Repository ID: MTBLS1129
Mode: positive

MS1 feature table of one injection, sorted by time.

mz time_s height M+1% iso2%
734.852 219 5.7e3 - -
584.558 219 5.0e3 - -
478.752 219 4.1e3 - -
766.092 220 1.2e4 114 -
548.343 220 4.7e3 - -
429.205 220 1.4e4 - -
819.457 220 1.3e4 41 -
286.477 220 6.3e3 49 -
799.109 220 6.1e3 - -
799.269 220 6.2e3 - -
872.879 220 5.2e3 - -
688.045 220 4.9e3 155 -
727.565 220 4.8e3 - -
872.679 220 4.7e3 - -
798.945 221 5.8e3 - -
873.081 221 4.6e3 - -
657.009 222 4.1e3 - -
672.705 223 4.8e3 116 -
272.936 223 6.2e3 - -
236.999 223 5.0e3 - -
620.324 223 8.9e3 73 -
741.383 223 4.5e3 - -
279.092 224 8.9e3 - -
632.953 224 4.7e3 - -
326.084 225 1.2e4 - -
255.944 225 1.0e4 - -
342.138 225 4.8e3 - -
773.415 226 1.0e4 47 -
773.164 226 1.0e4 67 -
761.581 226 7.9e3 55 -
772.911 226 5.9e3 - -
761.913 226 2.2e4 - -
914.097 226 1.8e4 - -
761.744 226 1.7e4 112 -
914.293 226 1.7e4 - -
762.251 226 1.4e4 - -
913.891 226 1.3e4 25 -
914.492 226 1.1e4 - -
761.574 226 7.6e3 57 -
914.693 226 6.1e3 - -
913.694 226 5.6e3 - -
809.404 226 4.8e3 - -
768.240 226 4.8e3 76 -
809.799 227 5.0e3 - -
658.365 227 5.8e3 - -
809.603 227 5.0e3 - -
658.560 227 4.4e3 - -
658.157 227 6.0e3 - -
401.118 228 4.8e3 - -
505.720 228 2.2e4 47 -
839.948 229 5.9e3 - -
255.942 229 9.0e3 - -
802.430 229 8.6e3 129 -
997.591 231 4.3e3 - -
844.453 231 1.1e4 58 -
844.707 231 9.8e3 - -
950.636 231 4.9e3 - -
950.489 231 4.5e3 - -
844.203 231 4.4e3 - -
754.891 231 4.2e3 - -
773.414 233 5.3e3 57 -
835.671 233 4.3e3 - -
746.230 234 5.4e3 - -
834.444 234 1.1e4 - -
697.742 234 4.9e3 - -
697.948 234 4.5e3 - -
834.291 235 9.0e3 - -
834.598 235 7.7e3 - -
763.406 235 6.3e3 - -
571.053 235 5.4e3 - -
723.527 235 5.2e3 - -
804.435 235 4.3e3 - -
774.913 235 1.1e4 - -
650.751 235 4.3e3 - -
763.258 236 7.7e3 - -
775.061 236 7.2e3 - -
678.178 236 6.5e3 - -
678.113 236 6.3e3 - -
558.970 236 4.5e3 - -
703.377 236 1.2e4 - -
670.362 236 5.5e3 - -
786.593 236 5.1e3 - -
703.182 237 1.3e4 - -
702.975 237 1.3e4 - -
586.150 237 8.4e3 - -
703.580 237 6.9e3 - -
775.197 237 5.0e3 - -
288.214 237 1.0e4 - -
723.388 237 9.4e3 - -
585.983 237 7.8e3 75 -
723.523 237 5.9e3 - -
878.470 237 5.1e3 - -
782.562 237 4.6e3 - -
774.843 237 9.5e3 - -
758.403 237 5.3e3 - -
721.340 238 2.2e4 - -
757.457 238 2.2e4 - -
844.713 238 5.8e3 - -
890.888 238 1.7e4 - -
843.446 238 7.0e3 - -
903.898 238 6.5e3 - -
890.767 238 2.2e4 - -
946.628 238 1.1e4 - -
946.374 239 1.4e4 - -
757.502 239 1.4e4 - -
946.567 239 9.4e3 - -
657.231 240 4.2e3 - -
757.700 240 6.0e3 - -
808.580 240 4.5e3 - -
760.583 241 8.5e3 - -
255.942 241 6.1e3 - -
198.939 241 1.5e4 - -
882.467 241 6.7e3 - -
794.273 242 9.3e3 - -
660.092 242 4.4e3 - -
747.497 242 4.9e3 - -
738.721 242 6.1e3 - -
272.933 242 4.2e3 - -
721.295 243 9.2e3 - -
414.338 243 5.2e3 - -
846.613 243 4.4e3 - -
847.463 244 7.2e3 - -
846.949 244 1.6e4 - -
847.285 244 1.0e4 - -
891.133 244 5.1e3 - -
786.600 244 4.8e3 - -
846.784 245 9.6e3 155 -
857.208 245 5.5e3 - -
782.560 245 5.0e3 - -
834.437 245 4.2e3 - -
272.936 246 4.2e3 - -
366.138 246 7.0e3 - -
756.543 246 4.1e3 - -
747.378 246 4.6e3 - -
989.853 247 5.3e3 - -
989.514 247 6.1e3 107 -
996.000 247 5.4e3 - -
757.253 247 5.1e3 - -
989.349 247 4.6e3 150 -
296.116 248 5.8e3 - -
579.203 248 4.8e3 - -
512.197 248 9.1e3 24 -
299.109 248 4.7e3 - -
797.219 249 5.2e3 - -
771.077 249 1.5e4 122 -
943.973 249 5.5e3 - -
236.999 249 4.2e3 - -
375.235 250 4.2e3 - -
272.933 252 4.9e3 - -
393.222 252 4.3e3 - -
487.153 253 5.5e3 - -
266.174 253 1.3e4 - -
255.942 253 6.6e3 - -
972.822 253 6.3e3 - -
973.161 253 5.3e3 - -
972.504 254 4.9e3 - -
929.126 255 1.3e4 - -
929.312 256 8.8e3 - -
314.231 256 4.7e3 - -
479.143 257 2.2e4 20 105
290.073 257 7.0e3 - -
929.491 257 4.1e3 - -
202.216 257 6.6e3 - -
778.729 258 4.6e3 116 -
987.993 259 8.9e3 - -
353.230 259 7.7e3 - -
358.258 259 7.5e3 - -
987.741 259 6.8e3 94 -
236.999 259 4.6e3 - -
262.113 259 4.4e3 - -
272.933 259 5.6e3 - -
262.236 260 1.2e4 - -
262.239 261 1.1e4 - -
199.182 261 1.1e4 - -
255.945 261 8.0e3 - -
314.231 261 4.5e3 - -
448.304 263 7.8e3 - -
243.631 263 7.4e3 - -
261.640 263 5.7e3 - -
272.936 263 5.6e3 - -
510.279 263 5.0e3 - -
244.645 263 4.8e3 - -
337.251 263 9.0e3 28 -
279.092 263 8.5e3 20 -
586.619 263 6.2e3 86 -
860.446 263 5.8e3 44 -
216.098 265 4.6e3 - -
112.978 266 1.2e4 - -
272.933 267 5.9e3 - -
657.236 269 9.9e3 34 -
750.375 270 4.2e3 - -
231.907 271 9.7e3 - -
188.918 271 9.6e3 - -
273.953 271 7.1e3 - -
255.942 271 1.0e4 - -
141.958 271 4.8e3 - -
557.219 274 1.4e4 25 -
218.148 274 4.4e3 - -
177.950 276 4.4e3 - -
287.173 276 6.6e3 - -
